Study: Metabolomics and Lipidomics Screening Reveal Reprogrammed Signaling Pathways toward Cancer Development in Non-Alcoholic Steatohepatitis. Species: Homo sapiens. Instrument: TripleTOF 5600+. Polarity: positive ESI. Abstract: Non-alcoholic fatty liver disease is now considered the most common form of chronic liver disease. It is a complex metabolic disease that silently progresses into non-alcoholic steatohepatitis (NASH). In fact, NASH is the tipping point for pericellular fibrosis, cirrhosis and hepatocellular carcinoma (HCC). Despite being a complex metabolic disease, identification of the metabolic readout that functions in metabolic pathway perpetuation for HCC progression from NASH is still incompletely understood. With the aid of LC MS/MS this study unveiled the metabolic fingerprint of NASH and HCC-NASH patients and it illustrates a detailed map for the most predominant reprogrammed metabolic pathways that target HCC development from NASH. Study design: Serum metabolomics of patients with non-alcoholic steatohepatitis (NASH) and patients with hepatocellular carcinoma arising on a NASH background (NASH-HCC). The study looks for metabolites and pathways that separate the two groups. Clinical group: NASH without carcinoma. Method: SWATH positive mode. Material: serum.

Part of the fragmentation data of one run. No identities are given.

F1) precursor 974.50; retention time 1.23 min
158.9647 146
226.9534 1000
242.9269 360
362.9303 441
430.9188 577
498.9019 286
566.8907 382
634.8784 327
692.8416 143
702.8641 492
760.8245 145
770.8568 312
828.8160 231
838.8426 515
896.8036 153
906.8281 317
952.8222 211
954.7852 121
964.7899 407
966.7804 111
969.8029 267
970.7961 185

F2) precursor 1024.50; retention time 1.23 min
158.9662 150
226.9533 1000
242.9274 363
362.9294 332
430.9156 434
498.9034 246
566.8927 276
634.8766 308
702.8641 374
760.8309 130
770.8491 342
838.8355 275
896.7895 207
906.8329 379
974.8077 361
1003.7969 266
1004.7940 208
1008.8125 481
1011.7742 179
1012.7831 164
1016.8015 235
1020.8130 145

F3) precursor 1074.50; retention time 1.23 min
158.9629 133
226.9516 1000
242.9249 382
362.9269 298
430.9122 299
498.9072 115
906.8317 125
974.8126 112
1042.7881 148
1050.7844 162
1051.8010 117
1055.7894 123
1056.7512 147
1058.7716 129
1060.8041 215
1061.7661 174
1062.7751 141
1065.7892 220
1066.7716 241
1067.7847 172
1071.7841 350
1072.7791 222

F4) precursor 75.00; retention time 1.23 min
52.9997 143
53.0390 49
55.0519 70
56.9619 25
58.0604 23
58.8697 44
58.9969 37
59.0481 1000
60.0483 36
61.0259 106
62.0210 59
63.0238 24
65.0356 116
67.0203 49
69.0411 100
70.0621 126
73.0679 48

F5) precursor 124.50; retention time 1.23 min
55.0536 129
56.0492 124
58.0658 104
59.0485 387
64.0148 160
65.0383 224
68.9816 243
69.0665 152
70.0648 638
73.0647 110
77.0377 86
79.0521 143
80.9459 145
81.0316 84
82.0167 84
84.0798 1000
90.9770 586
91.0546 100
110.0064 145
115.0858 86
116.0704 234
118.0865 260

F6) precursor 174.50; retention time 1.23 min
66.0182 35
68.9813 111
69.0702 48
82.9436 38
83.0341 52
86.9919 37
90.9756 1000
109.1006 36
110.0062 119
117.0697 48
127.0227 79
129.0289 40
149.0225 122
150.0285 36
151.0834 38
153.0625 37
155.0813 38
157.0785 37
158.9617 86
163.0368 58
169.0938 70
170.0939 57

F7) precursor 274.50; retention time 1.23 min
80.9468 126
82.9441 44
90.9751 954
121.0268 24
149.0218 703
150.0259 114
158.9628 1000
159.9654 28
161.0974 30
164.9192 123
191.0762 175
192.0765 26
204.9540 25
205.0839 40
207.0450 24
216.9218 156
218.9203 54
226.9504 840
227.9534 43
232.9042 43
263.0112 27
270.2758 30

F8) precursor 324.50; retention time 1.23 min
80.9483 94
90.9772 285
106.9508 123
158.9659 122
164.9227 255
174.9385 158
177.0629 449
191.0781 1000
192.0808 80
204.9601 141
207.0533 76
216.9238 197
226.9513 216
232.9037 98
242.9266 281
272.9464 327
274.9420 59
301.1426 282
302.1454 61
306.9803 110
307.2646 63
309.1620 56

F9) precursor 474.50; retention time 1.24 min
90.9759 102
158.9639 425
191.0767 82
216.9234 198
218.9212 80
226.9517 1000
227.9550 72
228.9562 32
272.9458 56
288.9234 28
294.9403 74
327.0525 47
341.0172 41
352.8997 128
354.8958 54
362.9280 326
363.9314 57
420.8888 106
422.8849 40
429.0936 28
430.9176 232
445.1206 46

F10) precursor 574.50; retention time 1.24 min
90.9756 72
158.9643 271
191.0777 55
216.9232 198
218.9205 82
226.9510 1000
227.9550 92
242.9257 130
294.9402 108
327.0534 53
352.8978 165
354.8955 59
362.9271 477
420.8858 211
422.8856 80
430.9133 461
431.9206 77
446.8891 59
488.8725 62
498.9032 103
556.8604 69
566.8895 163

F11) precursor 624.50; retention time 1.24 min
90.9760 51
158.9636 183
216.9228 177
218.9192 68
226.9509 1000
227.9545 93
242.9253 127
294.9382 67
352.9000 173
354.8954 61
362.9274 467
378.9029 60
420.8860 195
422.8846 66
430.9142 427
431.9126 63
446.8896 54
488.8739 156
490.8706 61
498.9018 291
556.8613 91
566.8911 156

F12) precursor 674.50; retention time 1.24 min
158.9644 186
216.9237 244
218.9209 90
226.9528 1000
227.9565 79
242.9261 171
352.8997 294
354.8964 119
362.9290 369
410.8595 85
420.8871 440
422.8849 174
430.9161 420
488.8750 154
498.9020 116
546.8300 84
556.8618 276
558.8589 127
566.8897 115
624.8484 162
626.8503 79
634.8842 82

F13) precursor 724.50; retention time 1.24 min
158.9636 168
216.9229 114
226.9507 1000
227.9537 98
242.9253 229
294.9382 118
352.8970 115
362.9271 643
378.9015 91
420.8859 160
430.9136 869
431.9185 103
436.8640 94
446.8867 137
498.9016 270
556.8564 88
566.8893 486
614.8163 97
624.8445 87
634.8741 238
692.8334 93
702.8629 418

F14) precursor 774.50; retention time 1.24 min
158.9646 158
216.9238 170
226.9517 1000
242.9264 171
352.8986 271
362.9280 574
420.8848 381
422.8820 137
430.9145 660
488.8734 231
498.9006 354
556.8605 254
566.8907 299
624.8488 342
626.8444 154
634.8762 369
692.8365 288
702.8644 244
752.7927 135
760.8256 388
762.8259 169
770.8516 391

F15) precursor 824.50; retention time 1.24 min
158.9628 148
226.9508 1000
242.9250 197
352.8960 183
362.9265 517
420.8844 332
422.8795 123
430.9136 762
488.8711 134
498.9003 259
556.8602 244
566.8880 368
624.8491 214
634.8762 209
682.8080 173
692.8338 332
694.8304 152
702.8634 479
750.7841 109
760.8193 203
770.8531 205
818.7863 165

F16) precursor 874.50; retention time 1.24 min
158.9647 163
226.9527 1000
242.9263 204
352.8993 112
362.9282 319
420.8860 194
430.9156 337
488.8756 135
498.9008 126
556.8611 125
566.8915 128
624.8521 176
682.8094 137
692.8356 193
702.8665 110
750.7935 122
760.8300 244
762.8175 110
828.8127 161
854.8037 122
867.8102 117
872.8175 107

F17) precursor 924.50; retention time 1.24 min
158.9633 157
226.9511 1000
242.9262 247
362.9262 310
420.8829 106
430.9153 388
498.9000 191
566.8898 185
634.8785 179
692.8268 120
702.8645 196
760.8224 99
770.8475 279
828.8036 105
838.8329 181
896.7923 108
901.8008 144
902.7790 118
906.8235 374
907.8201 106
914.7939 92
922.7702 99

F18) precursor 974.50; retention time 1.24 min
158.9651 170
226.9532 1000
242.9257 232
362.9294 267
420.8877 141
430.9150 327
498.9045 143
556.8583 128
566.8918 169
682.8076 132
692.8387 192
702.8673 163
760.8183 141
828.8124 195
838.8398 184
896.7974 138
954.7664 248
956.7549 175
964.7866 335
965.7886 160
966.7836 169
969.8039 144

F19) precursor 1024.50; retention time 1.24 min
158.9632 137
226.9521 1000
242.9259 253
362.9268 231
430.9109 263
566.8873 119
702.8676 111
760.8204 134
770.8486 147
896.7955 148
906.8211 118
1002.7471 136
1003.7917 215
1004.7813 126
1006.7651 113
1007.7556 156
1008.8014 122
1010.7863 103
1012.7406 176
1014.7156 160
1016.7618 121
1022.7456 288

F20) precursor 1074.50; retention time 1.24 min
158.9626 139
226.9506 1000
242.9257 303
327.0502 105
362.9259 246
430.9169 234
964.7745 105
1052.7308 161
1053.7437 113
1056.7314 141
1057.7402 133
1058.7520 166
1061.7490 226
1062.7528 214
1063.7360 100
1064.7351 165
1065.7311 110
1066.7473 248
1067.7734 180
1068.7712 108
1070.7357 150
1071.7605 220

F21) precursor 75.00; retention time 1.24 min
51.0211 25
53.0037 178
53.0404 47
55.0578 52
56.0503 26
56.9692 26
59.0500 1000
60.0535 78
60.0780 45
61.0310 114
62.0255 91
64.0158 46
65.0374 37
66.0125 28
68.0480 29
69.0452 222
70.0185 29
70.0658 68
72.0826 29

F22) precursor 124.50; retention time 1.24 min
56.0489 174
58.0642 155
59.0479 209
64.0146 221
65.0392 143
66.0178 82
67.0541 77
68.9804 123
70.0642 576
77.0386 90
80.9464 365
81.0306 93
82.9430 115
84.0802 1000
84.9595 54
90.9751 469
91.0527 87
109.0122 60
110.0052 86
115.0503 57
116.0681 93
118.0853 56

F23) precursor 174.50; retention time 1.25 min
68.9835 99
80.9477 136
82.9458 87
84.9612 41
90.9765 1000
107.0851 39
110.0082 97
117.0553 38
127.0241 91
129.0326 46
130.0739 38
141.0799 41
142.0748 41
149.0233 109
155.0769 39
157.0848 49
158.9651 62
163.0365 49
164.9190 51
169.0922 59
170.0932 65
171.0981 44

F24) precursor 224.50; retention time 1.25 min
80.9484 228
82.9454 103
90.9768 1000
96.9230 20
106.9517 35
149.0245 46
158.9656 406
164.9226 58
177.0625 91
178.0648 22
191.0780 54
202.0701 29
203.0536 44
203.1474 28
205.1602 57
216.9243 20
219.1762 35
220.1822 31

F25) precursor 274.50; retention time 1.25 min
80.9478 416
82.9448 135
90.9766 1000
96.9225 33
120.0035 29
148.9350 31
149.0234 490
150.0203 83
158.9642 848
159.9680 30
164.9211 143
177.0593 26
191.0766 207
205.0848 39
206.8948 42
216.9240 338
218.9198 131
226.9524 751
227.9548 40
232.9013 53
239.1610 27
263.0116 31

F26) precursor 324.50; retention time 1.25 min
80.9470 372
82.9432 117
90.9755 284
106.9492 100
158.9640 138
164.9188 234
174.9367 90
177.0605 336
191.0763 1000
192.0783 100
204.9556 86
206.8934 115
208.8875 65
216.9230 677
218.9182 269
226.9495 278
232.9012 101
242.9258 187
272.9452 176
301.1393 412
302.1459 96
306.9745 154

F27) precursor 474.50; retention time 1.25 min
80.9474 57
90.9767 135
158.9642 519
191.0783 98
216.9234 586
218.9204 231
226.9514 1000
227.9553 84
232.9008 59
272.9437 48
294.9392 63
327.0537 47
342.8699 72
344.8641 49
352.8995 252
354.8971 112
362.9271 305
410.8572 93
412.8535 67
420.8852 189
422.8846 83
430.9146 204

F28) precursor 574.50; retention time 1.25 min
90.9758 72
158.9629 285
191.0756 58
216.9222 361
218.9191 129
226.9505 1000
227.9538 94
232.8977 83
242.9244 101
294.9376 76
352.8976 228
354.8957 82
362.9265 267
410.8577 60
412.8506 41
420.8853 240
422.8830 108
430.9129 285
488.8730 71
498.9005 59
556.8585 88
566.8905 92

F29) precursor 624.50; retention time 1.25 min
158.9638 198
216.9231 372
218.9203 155
226.9512 1000
227.9554 85
232.8987 76
242.9253 112
352.8980 274
354.8952 99
362.9258 337
410.8565 158
412.8536 104
420.8846 260
422.8837 104
430.9139 249
478.8468 91
488.8712 170
490.8690 75
498.9015 159
546.8316 74
556.8586 97
614.8162 91

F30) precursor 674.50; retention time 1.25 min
158.9635 200
216.9231 388
218.9204 168
226.9520 1000
242.9266 124
342.8701 108
352.8990 347
354.8959 124
362.9282 253
410.8593 255
412.8562 162
420.8863 502
422.8846 181
430.9153 289
488.8755 190
546.8331 206
548.8283 149
556.8613 297
558.8632 115
614.8178 138
624.8503 162
672.7830 109
